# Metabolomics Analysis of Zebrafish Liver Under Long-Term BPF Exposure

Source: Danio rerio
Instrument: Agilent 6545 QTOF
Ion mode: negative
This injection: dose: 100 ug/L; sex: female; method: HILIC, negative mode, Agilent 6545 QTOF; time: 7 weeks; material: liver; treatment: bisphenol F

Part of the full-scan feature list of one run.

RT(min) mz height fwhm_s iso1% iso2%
1.67 238.1 5.1e2 10 - -
1.69 101.0 7.6e2 5 - -
1.69 213.1 6.2e2 9 - -
1.69 894.6 5.8e2 11 - -
1.69 203.9 4.6e2 9 - -
1.69 764.5 4.4e2 8 - -
1.71 866.5 4.2e3 12 47 22
1.72 166.1 8.2e3 12 6 -
1.72 820.6 2.5e3 11 52 12
1.72 325.2 1.3e3 27 - -
1.72 762.5 7.7e2 12 44 -
1.72 892.6 7.6e2 12 59 -
1.72 790.5 7.2e2 10 49 -
1.72 199.0 6.7e2 13 - -
1.72 258.9 6.4e2 11 - -
1.72 850.6 5.3e2 11 - -
1.72 239.1 4.8e2 14 - -
1.72 198.0 4.4e2 12 - -
1.74 531.3 6.8e3 9 28 -
1.74 113.0 2.2e3 13 - -
1.74 134.0 9.0e2 13 - -
1.74 101.0 9.0e2 9 - -
1.74 297.2 8.1e2 21 - -
1.74 818.5 8.0e2 12 49 -
1.74 339.2 6.2e2 39 - -
1.74 869.6 4.3e2 7 - -
1.76 116.9 3.5e3 14 - -
1.76 311.2 1.7e3 27 - -
1.76 256.2 4.3e2 37 - -
1.77 114.9 5.1e3 12 - -
1.77 228.0 2.7e3 6 - -
1.77 97.0 7.3e2 18 - -
1.77 763.6 5.7e2 7 - -
1.79 249.0 1.2e5 18 1 -
1.79 183.0 1.4e3 14 - -
1.79 293.2 8.1e2 26 - -
1.81 237.1 2.2e3 7 24 -
1.82 556.3 7.3e4 3 17 -
1.82 582.3 1.4e4 4 23 -
1.82 524.3 9.5e3 4 - -
1.82 480.3 6.5e3 4 - -
1.82 580.3 5.0e3 4 - -
1.82 628.3 4.7e3 4 27 -
1.82 584.4 4.2e3 4 23 -
1.82 547.3 3.8e3 5 - -
1.82 409.2 2.1e3 4 - -
1.82 602.3 1.4e3 5 - -
1.82 242.2 8.8e2 3 - -
1.84 514.3 3.1e4 4 21 -
1.84 617.3 1.1e4 4 22 -
1.84 619.3 1.0e4 4 28 -
1.84 452.3 6.7e3 4 - -
1.84 540.3 4.6e3 4 - -
1.84 117.1 4.2e3 3 - -
1.84 348.1 4.1e3 4 - -
1.84 568.3 3.5e3 4 - -
1.84 498.3 2.7e3 4 - -
1.84 129.0 2.6e3 4 - -
1.84 599.3 2.6e3 4 - -
1.84 597.3 2.4e3 4 - -
1.84 101.1 2.0e3 4 - -
1.84 248.1 9.6e2 4 - -
1.84 570.3 7.5e2 4 - -
1.84 215.0 6.1e2 6 - -
1.84 85.0 5.2e2 8 - -
1.84 144.0 4.8e2 4 - -
1.86 121.0 1.6e4 4 - -
1.86 91.0 1.1e4 114 - -
1.86 316.3 4.0e3 4 - -
1.86 121.0 3.2e3 4 - -
1.86 75.0 6.6e2 113 - -
1.86 93.0 4.3e2 119 - -
1.87 134.0 5.4e3 5 - -
1.87 157.1 5.7e2 6 - -
1.87 81.0 5.5e2 6 - -
1.89 134.0 2.4e3 5 - -
1.89 280.1 2.3e3 6 - -
1.91 89.0 7.0e2 8 - -
1.94 556.4 9.3e2 9 - -
1.97 145.0 1.6e4 8 6 -
1.97 127.0 2.0e3 9 - -
1.97 234.1 1.8e3 9 - -
1.97 87.0 7.9e2 18 - -
1.97 325.2 6.2e2 40 - -
1.99 177.0 6.7e2 8 - -
1.99 83.0 5.0e2 9 - -
2.06 498.3 1.6e3 9 28 -
2.07 111.0 1.9e3 9 - -
2.09 85.0 4.7e2 23 - -
2.11 194.9 1.5e3 37 - -
2.11 127.0 6.3e2 10 - -
2.12 83.0 1.2e3 14 - -
2.14 103.0 2.2e3 8 - -
2.17 210.0 1.5e3 11 - -
2.17 336.9 5.0e2 35 - -
2.19 85.0 7.1e2 17 - -
2.19 157.1 5.7e2 19 - -
2.19 208.9 4.5e2 31 - -
2.20 103.0 3.9e3 8 - -
2.20 185.0 1.9e3 10 - -
2.24 111.0 2.4e3 8 - -
2.24 173.0 1.9e3 34 - -
2.25 115.1 6.6e2 40 - -
2.35 157.1 6.2e2 9 - -
2.35 143.1 5.5e2 9 - -
2.40 195.0 1.9e3 10 - -
2.47 405.1 2.6e3 16 19 -
2.52 143.1 5.7e2 13 - -
2.52 147.0 4.4e2 5 - -
2.52 273.1 4.3e2 9 - -
2.57 236.0 1.1e3 14 - -
2.64 104.0 2.3e3 44 - -
2.64 143.1 5.3e2 9 - -
2.65 187.0 9.5e2 24 - -
2.69 157.1 5.8e2 88 - -
2.70 221.0 3.5e3 12 - -
2.74 117.0 2.7e3 13 - -
2.74 115.1 6.5e2 31 - -
2.74 395.0 5.5e2 13 - -
2.75 340.0 5.5e2 12 - -
2.77 263.0 1.5e3 12 - -
2.77 149.0 5.5e2 16 - -
2.79 166.0 7.3e3 13 6 6
2.79 283.3 1.4e3 114 - -
2.82 134.0 3.7e3 13 - -
2.82 143.1 6.0e2 8 - -
2.83 115.1 6.9e2 50 - -
2.83 266.1 5.1e2 13 - -
2.87 87.0 5.4e2 61 - -
2.92 91.0 7.2e2 14 - -
2.93 89.0 7.6e3 6 - -
2.97 336.9 4.6e2 82 - -
2.98 210.0 6.3e3 16 10 -
2.98 196.0 5.3e3 9 7 -
2.98 143.1 5.2e2 4 - -
3.00 103.0 1.2e3 17 - -
3.08 95.0 1.3e4 134 - -
3.08 268.9 5.0e2 14 - -
3.13 89.0 4.3e4 12 3 -
3.13 218.1 3.0e3 22 - -
3.18 375.1 4.7e3 20 22 -
3.18 111.0 1.7e3 11 - -
3.22 549.1 5.3e2 18 - -
3.23 204.0 4.9e2 21 - -
3.23 143.1 4.8e2 10 - -
3.27 145.0 2.5e3 21 - -
3.28 127.0 1.3e3 21 - -
3.28 73.0 1.1e3 25 - -
3.30 177.0 2.9e3 21 - -
3.32 160.1 8.4e2 28 - -
3.33 169.0 5.2e3 18 - -
3.37 135.0 8.4e2 10 - -
3.40 87.0 6.1e2 17 - -
3.51 87.0 4.5e2 17 - -
3.55 115.1 5.2e2 35 - -
3.56 152.0 5.5e4 31 4 4
3.58 326.0 1.9e3 27 - -
3.60 166.1 2.9e3 112 - -
3.61 143.1 5.4e2 21 - -
3.81 344.0 2.3e3 18 - -
3.81 149.0 4.6e2 36 - -
3.83 227.0 1.3e3 16 - -
3.83 85.0 5.2e2 28 - -
3.83 143.1 4.6e2 15 - -
3.85 111.0 5.3e2 19 - -
3.86 164.1 1.8e3 15 - -
3.86 229.0 4.8e2 17 - -
3.88 173.0 1.3e3 15 - -
3.88 99.0 1.2e3 18 - -
3.90 129.0 1.8e3 18 - -
3.93 317.0 9.3e2 9 - -
3.93 254.0 6.8e2 16 - -
3.95 147.0 5.3e2 34 - -
4.01 169.1 1.1e3 14 - -
4.05 178.1 1.1e4 10 5 -
4.05 162.1 1.5e3 10 - -
4.05 134.1 5.2e2 9 - -
4.06 116.1 4.0e3 11 - -
4.09 384.2 9.4e2 9 - -
4.09 126.0 5.6e2 7 - -
4.09 242.1 5.1e2 14 - -
4.13 267.1 1.1e4 9 10 -
4.13 130.1 9.0e3 10 7 -
4.13 135.0 7.4e3 9 5 -
4.16 160.1 1.2e3 11 - -
4.16 158.1 9.4e2 11 - -
4.18 264.1 7.0e2 10 - -
4.18 202.1 7.0e2 11 - -
4.18 144.1 6.7e2 10 - -
4.21 393.1 4.7e2 12 - -
4.28 305.1 5.1e2 11 - -
4.29 320.1 9.7e2 13 - -
4.31 80.0 1.4e3 25 - -
4.33 126.0 1.5e3 14 - -
4.34 317.0 2.0e3 24 - -
4.36 346.1 1.1e3 13 - -
4.36 376.9 4.6e2 18 - -
4.36 301.0 4.4e2 17 - -
4.39 299.0 3.4e3 19 - -
4.44 91.0 2.0e3 26 - -
